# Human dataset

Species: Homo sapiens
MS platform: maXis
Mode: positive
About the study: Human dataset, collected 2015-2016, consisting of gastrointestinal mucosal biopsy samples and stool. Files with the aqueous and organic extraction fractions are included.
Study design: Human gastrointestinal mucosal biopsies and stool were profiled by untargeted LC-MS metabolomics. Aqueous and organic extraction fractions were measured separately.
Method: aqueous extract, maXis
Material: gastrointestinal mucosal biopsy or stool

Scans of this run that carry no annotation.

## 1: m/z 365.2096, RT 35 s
strong (>30%): 129.1032 130.0849 141.1015 147.1106 157.0958 185.1641 262.1375 284.1221 333.1764
medium (5-30%): 185.0893

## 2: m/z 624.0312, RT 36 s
strong (>30%): 622.0287
medium (5-30%): 540.0043
weak (<5%): 393.9695 413.9750 415.9700 455.9861 475.9923 477.9877 558.0146 624.0314

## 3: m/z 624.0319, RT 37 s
strong (>30%): 622.0287
medium (5-30%): 477.9871 540.0043
weak (<5%): 393.9691 413.9747 415.9708 455.9860 475.9918 558.0139 624.0310

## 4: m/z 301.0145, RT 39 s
strong (>30%): 185.0814 186.0890 221.0579
medium (5-30%): 107.0603 108.0675 187.0923 204.0301 219.0406 222.0598 223.0552

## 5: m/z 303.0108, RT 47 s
strong (>30%): 108.0675 185.0816 186.0890 221.0571 223.0544
medium (5-30%): 107.0591 187.0927 204.0311 219.0427 222.0607

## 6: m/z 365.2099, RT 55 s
strong (>30%): 129.1017 130.0852 141.1008 147.1118 157.0965 185.0914 185.1639 262.1392 284.1223 333.1745

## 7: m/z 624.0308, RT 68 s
strong (>30%): 622.0286
medium (5-30%): 540.0045
weak (<5%): 331.9520 393.9689 413.9745 455.9851 475.9919 477.9878 558.0137 624.0314

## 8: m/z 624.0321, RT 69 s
strong (>30%): 622.0289
medium (5-30%): 540.0040
weak (<5%): 393.9691 413.9747 415.9708 455.9862 475.9919 477.9875 558.0149 624.0308

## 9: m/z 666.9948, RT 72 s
strong (>30%): 622.0266
medium (5-30%): 540.0045 602.0140 623.0283 624.0280
weak (<5%): 330.0487 457.9806 519.9991 582.0324 621.2617

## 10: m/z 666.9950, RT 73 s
strong (>30%): 622.0259
medium (5-30%): 477.9964 540.0009 602.0149 623.0273 624.0369
weak (<5%): 112.0471 541.0055 558.0190 622.1520

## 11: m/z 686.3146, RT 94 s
strong (>30%): 244.1634 301.1886 398.2349 602.0200 622.0265
medium (5-30%): 283.1772 399.2460 477.9987 540.0099 686.3135

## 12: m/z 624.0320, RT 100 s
strong (>30%): 622.0291
medium (5-30%): 540.0047
weak (<5%): 393.9688 413.9754 415.9709 455.9855 475.9928 477.9881 558.0151 624.0315

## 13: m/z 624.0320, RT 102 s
strong (>30%): 622.0291
medium (5-30%): 540.0046
weak (<5%): 331.9524 393.9688 415.9706 455.9861 475.9913 477.9874 558.0143 624.0314

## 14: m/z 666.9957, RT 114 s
strong (>30%): 622.0259
medium (5-30%): 540.0036 541.0142 623.0233
weak (<5%): 455.9726 475.9956 505.7248 602.0189 614.8817 621.9473

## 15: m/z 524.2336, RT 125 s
strong (>30%): 251.1011
medium (5-30%): 112.0535 133.0636 250.8828 252.1056 279.0960 426.0102 431.0467 436.2831 441.1443

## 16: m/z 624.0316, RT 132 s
strong (>30%): 622.0293
medium (5-30%): 540.0042
weak (<5%): 331.9513 393.9696 415.9700 455.9868 475.9919 477.9877 558.0146 624.0311

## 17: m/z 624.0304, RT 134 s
strong (>30%): 622.0288
medium (5-30%): 540.0051
weak (<5%): 331.9522 393.9693 415.9703 455.9852 475.9911 477.9880 558.0138 624.0319

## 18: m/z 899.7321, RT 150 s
strong (>30%): 138.0543 168.0652 186.0724 204.0852 366.1395
medium (5-30%): 126.0574 144.0641 169.0682 205.0926 622.0218

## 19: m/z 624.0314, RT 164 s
strong (>30%): 622.0289
medium (5-30%): 477.9881 540.0048
weak (<5%): 331.9518 393.9691 413.9752 455.9858 475.9918 558.0144 624.0319

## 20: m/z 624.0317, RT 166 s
strong (>30%): 622.0288
medium (5-30%): 540.0045
weak (<5%): 331.9527 393.9694 413.9755 455.9857 475.9922 477.9876 558.0150 624.0322

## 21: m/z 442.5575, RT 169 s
strong (>30%): 110.0711 129.1020 225.1042
medium (5-30%): 130.1030 171.0797 197.1051 287.1263 355.1707 369.1664 400.1594

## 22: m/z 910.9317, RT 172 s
strong (>30%): 216.0961 240.1345 362.2054 910.9276
medium (5-30%): 110.0708 129.1023 234.1073 257.1592 321.1635 903.4237

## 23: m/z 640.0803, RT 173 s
strong (>30%): 129.1024 240.1315 602.0212
medium (5-30%): 110.0722 126.0539 155.0820 185.0887 207.1271 218.1119 231.0934

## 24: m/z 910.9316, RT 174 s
strong (>30%): 129.1002 910.9272
medium (5-30%): 127.0826 156.0728 234.1037 362.1997 367.2093 622.0126 858.4054 858.9198

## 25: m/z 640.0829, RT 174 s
strong (>30%): 129.1007 155.0793 156.0748 226.1566 227.1202 269.1628 442.2386 480.2421 525.2778 602.0152

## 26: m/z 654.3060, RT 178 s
strong (>30%): 110.0697 235.1186 240.1368 610.2859
medium (5-30%): 155.0811 252.1403 275.1234 349.1541 373.1333 472.2317

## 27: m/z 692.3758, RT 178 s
strong (>30%): 110.0693 141.1021 169.0970 240.1334 241.0816 324.1139 342.1303 413.1633 479.2613 622.0307

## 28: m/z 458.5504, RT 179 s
strong (>30%): 102.0554 110.0713 129.1019 136.0756 166.0597 192.0764 209.1012 280.1349 304.1564 417.2447

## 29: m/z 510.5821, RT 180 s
strong (>30%): 110.0701 136.0750 175.1192 209.1014 266.1231 337.1948 365.1937 408.2366
medium (5-30%): 152.0545 155.0800

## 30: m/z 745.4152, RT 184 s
strong (>30%): 110.0702 745.4206
medium (5-30%): 195.0862 225.1228 253.1628 258.0981 269.1659 369.6855 622.0345 705.9864

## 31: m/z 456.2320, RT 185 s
strong (>30%): 110.0691 129.1023 156.0760 159.0742 209.1015 216.0968 227.1146 287.1346
medium (5-30%): 136.0772 341.1758

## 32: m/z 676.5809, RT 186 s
strong (>30%): 110.0707 129.1004
medium (5-30%): 127.0855 155.0803 156.0775 167.1169 173.1262 195.1050 207.1202 244.0963

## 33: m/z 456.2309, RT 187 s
strong (>30%): 110.0707 156.0754 159.0759 187.0716 216.0980 227.1140 287.1317
medium (5-30%): 136.0741 141.0652 158.0916

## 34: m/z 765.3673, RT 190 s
strong (>30%): 110.0705 181.1055 209.1030 337.1969 365.1923 408.2287 436.2274 765.3666
medium (5-30%): 175.1184 651.8055

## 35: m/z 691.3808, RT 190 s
strong (>30%): 169.0957 213.0869 240.1328 311.1685 342.1258
medium (5-30%): 156.0768 241.0811 283.1794 546.8405 602.0162

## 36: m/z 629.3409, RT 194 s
strong (>30%): 110.0705 115.0853 129.1031 152.0557 156.0771 175.1194 201.1213 212.1017 228.1304 341.1851

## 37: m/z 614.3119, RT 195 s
strong (>30%): 110.0717 131.1168 136.0619 242.1481 328.1146 556.3431
medium (5-30%): 183.1485 185.1268 199.1041 211.1397

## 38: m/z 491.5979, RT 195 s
strong (>30%): 129.1010 136.0725 152.0553 169.1326 171.1111 173.1275 175.1200 240.1337 242.1487 286.1488

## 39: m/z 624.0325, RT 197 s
strong (>30%): 622.0294
medium (5-30%): 540.0048
weak (<5%): 331.9529 393.9694 415.9701 455.9861 475.9921 477.9881 558.0148 624.0314

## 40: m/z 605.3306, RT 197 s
strong (>30%): 129.1013 130.0487 133.0627 156.0750 201.1224 216.0954 227.1185 258.1062 397.2142
medium (5-30%): 197.1322

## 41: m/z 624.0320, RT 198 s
strong (>30%): 622.0287
medium (5-30%): 477.9865 540.0048
weak (<5%): 393.9698 413.9751 415.9712 455.9857 475.9910 558.0146 624.0341

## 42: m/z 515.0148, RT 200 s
strong (>30%): 110.0706 120.0797 129.1012 130.0859 136.0750 181.1036 192.0766 209.1020 257.1587 258.1439

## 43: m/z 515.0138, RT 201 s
strong (>30%): 110.0711 120.0804 129.1008 136.0756 166.0573 181.1063 209.1033 275.1696 346.1615
medium (5-30%): 192.0745

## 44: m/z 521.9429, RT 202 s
strong (>30%): 129.1016 136.0750 258.1429
medium (5-30%): 120.0798 186.1228 200.1014 249.1219 257.1591 271.1402 438.2360

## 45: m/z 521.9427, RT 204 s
strong (>30%): 129.1007 136.0750 258.1448
medium (5-30%): 137.0771 186.1238 257.1596 271.1394 275.1689 297.1547 325.1857

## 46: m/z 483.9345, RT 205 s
strong (>30%): 110.0707 129.1010 156.0758 171.1485 186.0862 209.1019 228.1330 266.1610
medium (5-30%): 319.1376 481.2613

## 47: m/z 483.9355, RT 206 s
strong (>30%): 110.0708 129.1015 156.0760 171.1478 186.0867 209.1015 228.1337 266.1595 319.1384
medium (5-30%): 199.1429

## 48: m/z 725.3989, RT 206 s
strong (>30%): 110.0713 129.1010 156.0763 171.1484 199.1430 228.1335 283.1747 319.1386 327.2023 725.3963

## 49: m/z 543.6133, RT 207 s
strong (>30%): 127.0503 129.1015 201.1228 213.0856 226.1537 284.1230 471.3273
medium (5-30%): 147.1118 185.0909 383.1899

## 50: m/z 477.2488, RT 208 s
strong (>30%): 110.0718 120.0793 129.1012 133.0832 136.0729 142.0630 153.0990 175.1225 186.1220 240.1327

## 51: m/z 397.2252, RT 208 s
strong (>30%): 120.0796 147.1129 171.1115 173.1263 181.0963 207.1126 230.1502 248.1593 282.1426 349.2048

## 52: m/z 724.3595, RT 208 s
strong (>30%): 120.0825 129.1020 186.1222 260.1945 283.1746 414.2679 724.3558
medium (5-30%): 317.2194 327.1984 469.3082

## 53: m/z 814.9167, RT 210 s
strong (>30%): 171.0753 226.1543 284.1227 286.1388 355.1574 383.1929 456.2066 471.3250 642.3914 814.9162

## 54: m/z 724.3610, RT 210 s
strong (>30%): 120.0787 129.1020 186.1226 260.1955 283.1771 414.2690 724.3604
medium (5-30%): 110.0707 147.1118 318.2169

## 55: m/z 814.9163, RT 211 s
strong (>30%): 129.1030 213.0916 226.1529 229.0813 286.1360 343.1241 383.1934 471.3222 578.8198 814.9209

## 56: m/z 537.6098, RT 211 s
strong (>30%): 129.1021 136.0745 173.0927 185.0888 193.0823
medium (5-30%): 110.0713 130.1054 187.1425 226.1561 323.2088

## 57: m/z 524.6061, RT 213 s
strong (>30%): 201.1226 213.0872 226.1539
medium (5-30%): 129.1016 156.1018 185.0904 202.1254 229.1171 284.1239 471.3275

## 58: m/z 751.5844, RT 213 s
strong (>30%): 187.1431 215.1371 244.1639
medium (5-30%): 110.0703 136.0591 142.1205 156.0104 186.1232 187.1047 226.1518

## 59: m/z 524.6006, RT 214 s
strong (>30%): 129.1007 201.1202
medium (5-30%): 116.0669 141.0991 185.0894 213.0843 226.1518 229.1133 284.1203 471.3231

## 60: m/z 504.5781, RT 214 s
strong (>30%): 129.1002 147.1104 171.0733 219.0763
medium (5-30%): 102.0536 104.0510 114.0528 136.0735 230.1468 245.0721

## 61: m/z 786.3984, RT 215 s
strong (>30%): 129.1005 201.1199 298.1348 786.3986
medium (5-30%): 98.0590 110.0701 167.1161 229.1133 240.1333 471.3155

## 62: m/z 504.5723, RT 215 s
strong (>30%): 102.0510 129.0979 219.0734
medium (5-30%): 114.0506 136.0715 147.1083 171.0718 233.0883 245.0703 310.1661

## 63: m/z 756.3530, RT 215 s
strong (>30%): 129.0995 756.3524
medium (5-30%): 110.0687 114.0506 187.1027 201.0782 226.1132 240.1237 341.2083 552.3049

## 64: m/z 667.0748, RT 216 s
strong (>30%): 129.0989 143.1144 187.0664 189.0803 227.0594 245.0705 316.1051
medium (5-30%): 215.1332 240.1282 387.1412

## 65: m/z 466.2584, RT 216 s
strong (>30%): 120.0784 129.0990 200.0972 201.1191 213.0815 226.1497 240.1298 315.1600
medium (5-30%): 226.1122 298.1316

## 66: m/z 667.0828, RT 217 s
strong (>30%): 129.1002 143.1154 227.0620 245.0729 316.1086 387.1452
medium (5-30%): 187.0682 217.0779 240.1305 288.1148

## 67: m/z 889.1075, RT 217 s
strong (>30%): 227.0621 316.1090 387.1442
medium (5-30%): 129.0990 187.0683 245.0725 258.1050 288.1147 388.1469 889.1080

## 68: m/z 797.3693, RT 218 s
strong (>30%): 129.0993 131.1153 225.1200 242.1458
medium (5-30%): 183.1464 200.0990 201.0838 240.1321 313.1831 339.1957

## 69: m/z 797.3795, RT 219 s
strong (>30%): 110.0722 129.1012 131.1168 183.1464 225.1214 226.1215 242.1495 303.1745 313.1860 631.3117

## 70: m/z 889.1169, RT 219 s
strong (>30%): 129.0999 288.1188 316.1129 387.1520
medium (5-30%): 227.0634 244.1313 286.1106 298.1349 486.2276 598.3057

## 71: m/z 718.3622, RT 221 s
strong (>30%): 129.1018 136.0750 147.0758 310.1384 563.2765
medium (5-30%): 130.0499 315.1665 422.2380 493.2709 545.2625

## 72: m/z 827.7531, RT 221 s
strong (>30%): 129.1017 213.0858
medium (5-30%): 183.1482 187.0700 226.1164 240.0968 240.1318 244.1287 313.1877 544.2009

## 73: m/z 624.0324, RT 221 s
strong (>30%): 622.0289
medium (5-30%): 540.0037
weak (<5%): 331.9518 393.9696 413.9755 455.9853 475.9913 477.9882 558.0149 624.0310

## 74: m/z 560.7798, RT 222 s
strong (>30%): 102.0546 110.0720 120.0794 129.1019 245.0793
medium (5-30%): 136.0749 144.0998 155.0802 247.0727 296.1644

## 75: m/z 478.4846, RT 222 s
strong (>30%): 120.0798 129.1020 130.0849 475.3203
medium (5-30%): 110.0709 201.0862 226.1196 240.1339 244.1262 476.3301

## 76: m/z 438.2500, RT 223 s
strong (>30%): 110.0710 129.1018 171.1490 186.0863 209.1022 228.1333 257.1232 266.1602 310.1750
medium (5-30%): 199.1430

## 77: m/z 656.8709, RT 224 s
strong (>30%): 171.1486 199.1435 266.1597
medium (5-30%): 110.0708 129.1023 228.1342 310.1738 327.2003 447.2338 656.8681

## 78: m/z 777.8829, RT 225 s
strong (>30%): 133.0599 227.0655 245.0761 316.1128 387.1495
medium (5-30%): 143.1170 187.0703 217.0800 244.0912 288.1185

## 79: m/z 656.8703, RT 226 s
strong (>30%): 110.0708 129.1016 171.1485 199.1420
medium (5-30%): 155.0787 173.0912 183.0763 228.1329 266.1602 447.2320

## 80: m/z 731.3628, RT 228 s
strong (>30%): 129.1017 131.1179 201.0857 242.1498 313.1825
medium (5-30%): 171.1100 185.0930 211.1424 225.1216 339.1982

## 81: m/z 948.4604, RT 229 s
strong (>30%): 227.0653 245.0765 316.1133 387.1496
medium (5-30%): 187.0707 288.1190 301.1508 317.1160 388.1517 948.4565

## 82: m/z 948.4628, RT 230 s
strong (>30%): 227.0659 245.0758 316.1127 387.1494
medium (5-30%): 187.0711 288.1172 301.1488 317.1153 388.1509 486.2165

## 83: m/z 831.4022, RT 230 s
strong (>30%): 129.1020 131.1161 242.1496 288.1171 313.1833 316.1129 387.1473
medium (5-30%): 201.0858 226.1194 227.0664

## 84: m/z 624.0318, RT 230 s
strong (>30%): 622.0292
medium (5-30%): 540.0042
weak (<5%): 331.9523 393.9702 413.9751 455.9846 475.9924 477.9878 558.0144 624.0310

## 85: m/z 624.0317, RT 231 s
strong (>30%): 622.0289
medium (5-30%): 477.9881 540.0052
weak (<5%): 331.9536 393.9691 413.9761 455.9871 475.9919 558.0149 624.0305

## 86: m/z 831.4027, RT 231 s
strong (>30%): 129.1006 131.1166 133.0596 201.0869 242.1490 245.0762 313.1859 316.1130 581.3040
medium (5-30%): 225.1244

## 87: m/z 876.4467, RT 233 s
strong (>30%): 876.4476
medium (5-30%): 129.1009 136.0627 185.0911 256.1265 327.1645 398.2013 402.2200 469.2344 641.2710

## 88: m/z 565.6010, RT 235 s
strong (>30%): 129.1016
medium (5-30%): 120.0781 173.1268 185.0909 189.0903 201.1239 213.0872 215.1380 226.1151 240.1346

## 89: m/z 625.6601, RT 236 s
strong (>30%): 622.0267 623.0311
medium (5-30%): 110.0702 280.1391 393.9727 540.0055 541.0068 559.0187 624.0304
weak (<5%): 477.9890

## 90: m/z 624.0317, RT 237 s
strong (>30%): 622.0288
medium (5-30%): 540.0038
weak (<5%): 393.9689 413.9748 415.9694 455.9868 475.9917 477.9876 558.0141 624.0310

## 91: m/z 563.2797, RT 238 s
strong (>30%): 110.0704 159.0757 187.0709 209.1027 209.1384 237.1334 287.1339 308.1704 370.1717 441.2075

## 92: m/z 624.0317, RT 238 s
strong (>30%): 622.0286
medium (5-30%): 540.0046
weak (<5%): 393.9689 413.9760 415.9719 455.9848 475.9911 477.9880 558.0145 624.0308

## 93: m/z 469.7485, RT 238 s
strong (>30%): 110.0707 120.0797 129.1034 130.0858 169.0960 176.1059 181.1087 209.1010 280.1401
medium (5-30%): 308.1723

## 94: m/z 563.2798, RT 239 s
strong (>30%): 110.0706 129.1020 159.0758 187.0710 209.1012 209.1368 216.0949 308.1729 370.1708 441.2108

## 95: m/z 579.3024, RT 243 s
strong (>30%): 110.0707 120.0806 129.1018 136.0748 147.1120 166.0619 187.1082 226.1541 235.1149 283.1445

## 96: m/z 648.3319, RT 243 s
strong (>30%): 110.0702 129.1001 143.1184 171.1131 209.0998 286.1352 370.1738
medium (5-30%): 182.0834 187.1042 597.8005

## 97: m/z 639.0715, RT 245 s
strong (>30%): 110.0719 129.1021 226.1502 471.2556 553.7856 602.0233 603.2895
medium (5-30%): 159.0892 267.1072 353.1640

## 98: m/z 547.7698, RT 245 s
strong (>30%): 129.1015 136.0758 173.0549 186.1219 201.1235 288.0799
medium (5-30%): 110.0706 145.0602 247.1445 270.0695

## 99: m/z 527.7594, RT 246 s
strong (>30%): 110.0697 147.0729 157.0596 166.0600 175.0717 185.0566 203.0658 209.1023 260.0867 322.1836

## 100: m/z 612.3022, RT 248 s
strong (>30%): 235.1177 237.1229
medium (5-30%): 110.0708 120.0798 136.0755 166.0602 192.1008 207.1226 238.1254 265.1175
